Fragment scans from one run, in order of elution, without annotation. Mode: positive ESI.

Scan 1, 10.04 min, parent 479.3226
m_z = [98.9845, 124.9372, 129.0336, 133.0823, 166.0520, 207.0977, 255.2199, 267.1642, 283.2755, 329.8083, 330.1955, 409.0154, 435.3459, 465.3729, 476.3090, 477.3588, 477.4206, 479.3233];
rel = [13, 8, 4, 4, 5, 3, 5, 5, 4, 3, 3, 3, 4, 5, 7, 7, 5, 100];

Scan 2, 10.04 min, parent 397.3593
m_z = [171.0942, 172.0914, 187.1241, 213.1403, 217.1478, 226.9528, 243.2912, 378.3318, 382.2736, 382.3336, 392.9980, 395.2359, 397.3582];
rel = [7, 10, 13, 6, 6, 6, 8, 6, 6, 14, 10, 9, 100];

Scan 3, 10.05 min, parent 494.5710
m_z = [90.9767, 98.9832, 132.0460, 184.8889, 244.1639, 247.0521, 267.1769, 273.7910, 278.9083, 336.7941, 354.7609, 397.7894, 429.1671, 434.2646, 448.1818, 472.0124, 492.4324, 494.5651];
rel = [7, 28, 6, 4, 6, 6, 6, 5, 6, 5, 5, 5, 4, 6, 4, 6, 5, 100];

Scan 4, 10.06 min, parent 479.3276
m_z = [98.9840, 205.1190, 255.1128, 267.1396, 283.1716, 311.1382, 320.8232, 412.3802, 433.2172, 436.3609, 459.2797, 476.2946, 476.4593, 477.4071, 479.3212];
rel = [17, 6, 3, 3, 5, 8, 4, 4, 2, 4, 4, 4, 3, 8, 100];

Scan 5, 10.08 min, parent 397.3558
m_z = [100.1146, 123.0416, 135.1108, 149.1279, 187.1221, 199.1277, 200.1303, 239.1453, 240.2675, 279.1219, 379.3076, 382.3341, 385.2029, 395.2103, 397.3552];
rel = [12, 5, 6, 8, 11, 9, 4, 13, 6, 5, 7, 5, 4, 8, 100];

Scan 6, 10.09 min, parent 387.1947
m_z = [147.0840, 219.0503, 225.0508, 258.1360, 339.3517, 341.1941, 341.9701, 345.3168, 369.2794, 371.2244, 385.1275, 385.1945, 385.2300, 385.2584, 385.2856, 387.1991];
rel = [6, 6, 5, 6, 5, 5, 4, 5, 4, 10, 4, 4, 8, 29, 21, 100];

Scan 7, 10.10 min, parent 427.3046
m_z = [95.0850, 145.0501, 149.0997, 205.1101, 276.0029, 372.3630, 382.2905, 409.2664, 425.1307, 425.3441, 425.3744, 425.4435, 427.3024];
rel = [7, 4, 12, 5, 5, 5, 6, 6, 6, 5, 12, 16, 100];

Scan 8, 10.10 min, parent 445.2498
m_z = [145.1042, 178.1661, 329.1435, 341.1887, 371.2239, 399.2348, 400.2451, 427.3492, 442.4410, 443.2328, 443.2673, 443.3003, 443.4135];
rel = [8, 10, 10, 12, 12, 12, 12, 12, 11, 10, 21, 100, 19];

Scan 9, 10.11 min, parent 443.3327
m_z = [85.0999, 111.1166, 117.0894, 139.0769, 156.1607, 187.1464, 201.0730, 276.1841, 312.3041, 341.1838, 342.1900, 355.2523, 371.2349, 379.8360, 399.2331, 426.1611, 440.5167, 441.3501];
rel = [42, 66, 38, 31, 43, 38, 44, 34, 32, 31, 48, 45, 52, 42, 100, 29, 29, 43];

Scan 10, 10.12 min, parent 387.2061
m_z = [119.0925, 126.0284, 148.8589, 193.1905, 204.1816, 232.9978, 283.1231, 341.1959, 345.9773, 371.2294, 372.2554, 385.1469, 385.2572];
rel = [27, 24, 12, 29, 15, 14, 17, 33, 20, 19, 18, 22, 100];

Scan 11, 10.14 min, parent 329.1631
m_z = [185.1454, 207.1270, 214.7532, 265.8938, 282.8923, 284.2455, 286.1313, 297.0744, 309.2450, 323.8744, 327.1383, 327.2204];
rel = [69, 78, 94, 78, 62, 72, 59, 100, 84, 78, 81, 53];

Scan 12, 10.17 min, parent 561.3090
m_z = [116.9925, 201.1577, 234.2314, 238.2590, 265.1458, 276.2130, 282.2721, 310.3088, 312.3213, 453.3625, 515.3171, 517.3297, 530.3235, 546.5284, 558.6154, 559.1337, 559.3859, 559.5242];
rel = [7, 6, 6, 8, 6, 7, 7, 9, 5, 6, 19, 6, 7, 6, 8, 6, 100, 28];

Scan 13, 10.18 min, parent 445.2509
m_z = [118.0875, 165.0856, 203.1781, 233.1471, 291.1864, 341.1904, 354.2449, 399.2362, 426.3026, 442.4405, 443.1861, 443.2536, 443.2988, 443.3309];
rel = [20, 12, 21, 14, 14, 43, 15, 32, 21, 39, 20, 22, 100, 71];

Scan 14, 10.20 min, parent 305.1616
m_z = [122.9588, 147.1151, 251.1500, 303.0756];
rel = [78, 100, 69, 72];

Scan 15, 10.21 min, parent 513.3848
m_z = [119.0099, 129.0942, 158.9625, 175.1459, 185.1339, 221.1296, 228.2318, 237.1048, 255.2572, 258.9178, 291.2990, 306.3285, 311.1589, 510.5828, 511.3670, 511.4151, 511.4568, 513.3871];
rel = [42, 29, 32, 27, 29, 38, 27, 27, 44, 27, 40, 26, 29, 27, 33, 70, 28, 100];

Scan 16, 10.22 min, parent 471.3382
m_z = [111.1178, 187.0367, 205.0998, 223.1631, 381.7884, 426.2906, 441.3049, 468.2528, 469.1943, 469.3595];
rel = [66, 90, 68, 45, 66, 71, 58, 55, 58, 100];

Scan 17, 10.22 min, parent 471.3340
m_z = [133.1035, 187.0263, 227.1267, 250.1882, 366.1990, 410.3757, 411.2364, 451.8396, 469.2382, 469.3212];
rel = [71, 73, 100, 44, 41, 44, 39, 46, 63, 100];

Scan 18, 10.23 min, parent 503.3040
m_z = [201.1138, 294.9344, 311.1812, 311.3168, 353.2198, 379.9659, 399.2261, 441.2979, 457.2843, 458.2854, 460.9708, 462.1897, 470.1225, 484.4586, 500.9930, 501.2848, 501.3391, 501.3737];
rel = [43, 54, 44, 44, 35, 67, 46, 41, 100, 63, 35, 38, 44, 49, 35, 43, 100, 59];

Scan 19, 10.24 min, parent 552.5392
m_z = [87.0421, 95.0892, 118.0761, 145.0846, 177.1096, 203.1090, 227.2003, 239.1535, 266.2798, 268.2683, 310.3114, 372.1043, 516.3984, 534.5212, 535.5230, 550.5924, 550.6317, 552.5358];
rel = [16, 14, 11, 11, 15, 10, 10, 11, 20, 11, 11, 10, 12, 22, 16, 11, 13, 100];

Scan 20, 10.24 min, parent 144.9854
m_z = [121.9662, 131.9600, 144.9828];
rel = [100, 16, 22];

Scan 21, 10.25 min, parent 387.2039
m_z = [118.0657, 183.0633, 218.9081, 283.1489, 309.0682, 311.2171, 323.9718, 341.1896, 342.2042, 353.4103, 355.6923, 385.2085, 385.2553, 385.4505];
rel = [39, 16, 18, 44, 34, 21, 17, 26, 22, 23, 17, 21, 100, 18];

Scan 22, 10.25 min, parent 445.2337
m_z = [123.1179, 188.0450, 255.1443, 317.2439, 393.1595, 399.2220, 427.2975, 442.4323, 443.2510, 443.2968, 443.3334, 443.3994, 443.4473];
rel = [11, 17, 12, 10, 12, 13, 12, 12, 11, 32, 100, 20, 10];

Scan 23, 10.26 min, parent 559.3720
m_z = [87.0422, 124.0886, 177.1115, 203.1388, 214.1949, 227.1334, 228.1807, 260.1776, 261.1705, 399.2587, 468.2548, 473.2661, 515.3207, 516.3143, 556.3694, 556.4396, 557.3783, 557.4690];
rel = [67, 31, 32, 43, 43, 34, 31, 32, 49, 47, 39, 38, 83, 33, 100, 38, 62, 36];

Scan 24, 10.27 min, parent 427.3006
m_z = [136.0729, 165.0874, 251.0804, 261.1919, 268.3061, 272.0367, 373.1711, 425.2452, 425.3224, 425.3877, 427.3055];
rel = [8, 10, 6, 12, 8, 5, 8, 11, 5, 7, 100];

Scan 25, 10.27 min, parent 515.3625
m_z = [84.0777, 117.0579, 119.0067, 133.0868, 247.9278, 273.2448, 307.0963, 337.1194, 372.3629, 375.1583, 470.3089, 471.2268, 473.3790, 512.4561, 512.5277, 513.3618, 513.4102, 515.3583];
rel = [7, 6, 8, 5, 7, 5, 7, 6, 5, 6, 8, 5, 4, 8, 5, 11, 13, 100];

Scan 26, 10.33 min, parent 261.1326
m_z = [90.9758, 205.1729, 245.1548, 261.1311];
rel = [12, 5, 8, 100];

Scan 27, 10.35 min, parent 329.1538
m_z = [212.8821, 218.9167, 239.8711, 240.1855, 265.8975, 287.9891, 327.3781];
rel = [65, 43, 46, 54, 70, 100, 46];

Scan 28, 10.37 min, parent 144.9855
m_z = [121.9663, 122.9696, 131.9597, 144.9841];
rel = [100, 5, 13, 23];

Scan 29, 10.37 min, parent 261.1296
m_z = [105.0701, 162.0914, 169.0022, 216.9611, 233.8937, 245.1523];
rel = [55, 38, 62, 38, 100, 57];

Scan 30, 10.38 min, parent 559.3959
m_z = [81.0640, 85.0995, 87.0423, 108.0877, 122.0738, 124.0882, 137.0991, 177.1201, 299.2325, 423.3717, 457.2705, 515.3062, 521.7639, 556.3575, 556.4031, 556.5475, 556.8894, 559.3883];
rel = [12, 12, 32, 10, 16, 25, 13, 14, 10, 14, 14, 24, 11, 12, 22, 12, 22, 100];

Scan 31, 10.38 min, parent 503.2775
m_z = [123.0624, 177.1103, 203.1291, 223.0569, 251.2469, 252.9819, 253.1055, 288.0155, 301.0709, 387.0049, 405.6723, 434.9568, 457.2755, 458.2825, 488.2807, 501.2862, 501.3320, 501.3762];
rel = [51, 40, 37, 47, 27, 35, 27, 36, 31, 45, 40, 29, 100, 26, 26, 29, 92, 36];

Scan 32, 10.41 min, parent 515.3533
m_z = [97.1008, 152.0693, 226.8957, 245.9147, 247.8209, 349.0390, 354.4084, 429.2349, 435.2292, 459.8141, 469.3059, 472.2574, 495.8563, 512.3804, 512.5102, 512.5880, 513.3878, 515.3585];
rel = [5, 6, 4, 4, 6, 7, 8, 4, 5, 6, 7, 4, 5, 12, 4, 4, 5, 100];

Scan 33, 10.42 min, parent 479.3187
m_z = [89.0561, 98.9823, 116.9934, 124.9320, 179.0043, 191.1869, 218.9208, 265.1595, 309.1392, 311.1311, 311.2723, 345.2777, 375.9822, 451.1326, 476.4304, 476.7180];
rel = [59, 70, 50, 46, 63, 63, 65, 59, 61, 100, 61, 57, 39, 35, 98, 63];

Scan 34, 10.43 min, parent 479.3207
m_z = [97.0963, 184.9824, 190.9063, 197.1922, 256.3003, 277.0536, 346.1573, 359.2283, 361.9828, 410.9177, 416.2548, 437.9843, 440.9796, 442.3129, 476.3123, 476.4197, 477.3121, 479.3270];
rel = [6, 10, 17, 9, 7, 9, 6, 11, 6, 6, 6, 8, 7, 6, 6, 10, 8, 100];

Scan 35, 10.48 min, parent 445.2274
m_z = [176.0745, 242.7798, 299.1458, 341.1881, 399.1182, 399.2354, 399.2905, 442.3646, 443.2948, 443.3294, 443.3909];
rel = [51, 38, 31, 24, 37, 69, 37, 30, 100, 93, 44];

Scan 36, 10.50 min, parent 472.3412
m_z = [118.9890, 136.1175, 213.0132, 217.0238, 235.0597, 278.0750, 321.3283, 330.2764, 409.2378, 427.2957, 443.1496];
rel = [46, 78, 48, 100, 70, 52, 40, 48, 66, 34, 64];

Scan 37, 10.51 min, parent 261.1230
m_z = [87.9173, 107.0600, 200.2025, 206.0840];
rel = [81, 61, 100, 94];

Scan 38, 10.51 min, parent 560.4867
m_z = [98.0941, 124.0885, 128.1507, 133.0877, 155.1774, 159.1112, 187.1171, 204.1279, 261.9420, 277.2201, 298.2749, 299.1595, 412.2792, 457.2761, 515.3141, 557.3057, 558.4204, 558.5470];
rel = [30, 58, 25, 33, 43, 30, 30, 26, 27, 26, 27, 31, 44, 46, 100, 37, 27, 35];

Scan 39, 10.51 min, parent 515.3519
m_z = [91.0540, 319.3091, 327.0831, 356.2512, 369.1199, 370.1487, 411.2679, 469.3321, 474.9833, 491.2502, 494.5245, 510.8877, 512.4110, 513.3411, 513.3831, 513.4788, 515.3576];
rel = [7, 6, 5, 8, 5, 5, 5, 13, 10, 5, 9, 7, 7, 13, 5, 7, 100];

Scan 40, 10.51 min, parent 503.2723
m_z = [98.9837, 219.2030, 341.1919, 428.3049, 437.2557, 443.2963, 457.2794, 488.2307, 492.0204, 501.2700, 501.3284, 501.3687];
rel = [59, 37, 25, 38, 41, 24, 100, 30, 20, 28, 24, 92];

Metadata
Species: Homo sapiens
Mass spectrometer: maXis impact HD
Preparation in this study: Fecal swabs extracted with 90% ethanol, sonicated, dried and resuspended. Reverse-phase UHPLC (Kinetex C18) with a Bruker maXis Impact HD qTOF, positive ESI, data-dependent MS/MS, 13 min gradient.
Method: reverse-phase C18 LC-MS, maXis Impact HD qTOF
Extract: 90% ethanol-water
Material: stool (fecal swab)
Project: American Gut Phase 1 - Metabolomics
